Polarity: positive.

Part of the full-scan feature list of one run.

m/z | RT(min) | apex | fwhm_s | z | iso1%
140.543 | 6.31 | 6.6e3 | 3 | - | -
641.366 | 6.31 | 6.3e3 | 5 | 1 | 52
291.617 | 6.31 | 6.1e3 | 3 | - | -
159.946 | 6.31 | 5.9e3 | 4 | - | -
521.637 | 6.31 | 5.5e3 | 3 | 3 | 82
314.028 | 6.31 | 5.0e3 | 4 | - | -
317.612 | 6.31 | 4.6e3 | 5 | - | -
136.930 | 6.31 | 4.6e3 | 4 | - | -
326.114 | 6.31 | 4.5e3 | 4 | - | -
796.974 | 6.31 | 4.3e3 | 3 | - | -
290.176 | 6.31 | 4.3e3 | 3 | - | -
564.772 | 6.31 | 4.2e3 | 3 | - | -
298.148 | 6.31 | 4.0e3 | 4 | - | -
518.737 | 6.32 | 2.2e4 | 3 | - | -
565.786 | 6.32 | 1.2e4 | 3 | 1 | 19
297.148 | 6.32 | 1.0e4 | 4 | 2 | 32
648.465 | 6.32 | 7.4e3 | 5 | 1 | 36
557.290 | 6.32 | 6.5e3 | 3 | - | -
570.261 | 6.32 | 4.8e3 | 6 | - | -
535.789 | 6.32 | 4.0e3 | 3 | - | -
552.264 | 6.32 | 3.9e3 | 4 | - | -
277.665 | 6.32 | 1.1e4 | 5 | 2 | 35
603.411 | 6.32 | 1.1e4 | 4 | - | -
664.242 | 6.32 | 5.3e3 | 5 | - | -
521.332 | 6.32 | 4.8e3 | 5 | - | -
620.693 | 6.32 | 4.4e3 | 3 | - | -
321.182 | 6.32 | 4.1e3 | 3 | - | -
586.304 | 6.33 | 9.4e3 | 5 | 1 | 33
240.099 | 6.33 | 8.3e3 | 4 | - | -
665.256 | 6.33 | 7.0e3 | 5 | 1 | 37
435.308 | 6.33 | 6.5e3 | 3 | 2 | 56
296.621 | 6.33 | 4.8e3 | 5 | - | -
775.985 | 6.33 | 4.6e3 | 3 | 2 | 100
528.321 | 6.33 | 2.0e4 | 3 | 2 | 53
402.354 | 6.33 | 1.7e4 | 3 | - | -
619.262 | 6.33 | 5.3e3 | 4 | - | -
327.121 | 6.33 | 4.0e3 | 6 | - | -
559.384 | 6.34 | 1.6e4 | 4 | - | -
576.655 | 6.34 | 9.1e3 | 3 | - | -
299.170 | 6.34 | 6.1e3 | 3 | - | -
400.546 | 6.34 | 1.4e4 | 2 | - | -
522.589 | 6.34 | 8.2e3 | 2 | - | -
560.413 | 6.35 | 1.8e4 | 4 | 1 | 29
604.441 | 6.35 | 1.1e4 | 4 | 1 | 36
606.308 | 6.35 | 8.2e3 | 4 | 1 | 38
555.294 | 6.35 | 5.8e3 | 6 | - | -
788.609 | 6.35 | 3.8e3 | 2 | - | -
306.128 | 6.35 | 3.5e3 | 5 | - | -
532.619 | 6.35 | 1.2e4 | 3 | - | -
366.332 | 6.35 | 1.1e4 | 2 | - | -
365.134 | 6.35 | 1.1e4 | 6 | - | -
553.312 | 6.35 | 8.9e3 | 4 | 1 | 31
322.631 | 6.35 | 4.9e3 | 3 | - | -
399.250 | 6.36 | 1.9e4 | 3 | - | -
611.248 | 6.36 | 4.2e3 | 5 | - | -
516.387 | 6.36 | 2.4e4 | 3 | 1 | 29
509.287 | 6.36 | 7.9e3 | 4 | 1 | 31
488.587 | 6.36 | 6.5e3 | 3 | - | -
437.203 | 6.36 | 5.6e3 | 5 | - | -
315.182 | 6.37 | 5.0e3 | 4 | - | -
405.467 | 6.37 | 6.5e3 | 3 | - | -
465.259 | 6.37 | 6.5e3 | 4 | - | -
356.283 | 6.37 | 5.0e3 | 5 | - | -
449.506 | 6.37 | 4.5e3 | 3 | - | -
371.266 | 6.37 | 3.9e3 | 3 | - | -
255.140 | 6.37 | 3.8e3 | 3 | - | -
670.427 | 6.37 | 3.5e3 | 3 | - | -
383.278 | 6.38 | 2.5e4 | 4 | - | -
384.307 | 6.38 | 1.2e4 | 5 | 1 | 24
271.154 | 6.38 | 9.7e3 | 5 | 1 | 19
356.277 | 6.38 | 5.0e3 | 3 | - | -
377.208 | 6.38 | 3.9e3 | 4 | - | -
229.139 | 6.38 | 3.6e3 | 5 | - | -
317.208 | 6.39 | 1.9e4 | 4 | - | -
277.216 | 6.39 | 8.4e3 | 3 | - | -
160.986 | 6.39 | 4.3e3 | 5 | - | -
232.930 | 6.39 | 4.2e3 | 3 | - | -
507.294 | 6.39 | 4.0e3 | 5 | - | -
165.045 | 6.39 | 4.0e3 | 4 | - | -
184.002 | 6.39 | 9.2e3 | 4 | - | -
272.933 | 6.39 | 5.3e3 | 5 | - | -
198.939 | 6.39 | 4.9e3 | 7 | - | -
231.907 | 6.39 | 4.5e3 | 7 | - | -
337.272 | 6.40 | 1.3e4 | 3 | - | -
255.942 | 6.40 | 8.4e3 | 8 | - | -
709.490 | 6.40 | 7.9e3 | 10 | - | -
125.083 | 6.40 | 5.4e3 | 6 | - | -
151.034 | 6.40 | 4.6e3 | 7 | - | -
371.271 | 6.40 | 3.9e3 | 8 | - | -
337.106 | 6.40 | 3.7e3 | 7 | - | -
284.330 | 6.40 | 1.5e4 | 3 | - | -
473.266 | 6.40 | 1.4e4 | 3 | 1 | 22
547.235 | 6.40 | 9.1e3 | 4 | 1 | 22
147.034 | 6.40 | 3.9e3 | 5 | - | -
126.989 | 6.41 | 3.8e3 | 9 | - | -
531.271 | 6.42 | 8.5e3 | 3 | - | -
225.911 | 6.42 | 6.0e3 | 9 | - | -
316.230 | 6.42 | 4.4e3 | 4 | - | -
278.607 | 6.43 | 9.0e3 | 3 | - | -
236.999 | 6.43 | 4.3e3 | 6 | - | -
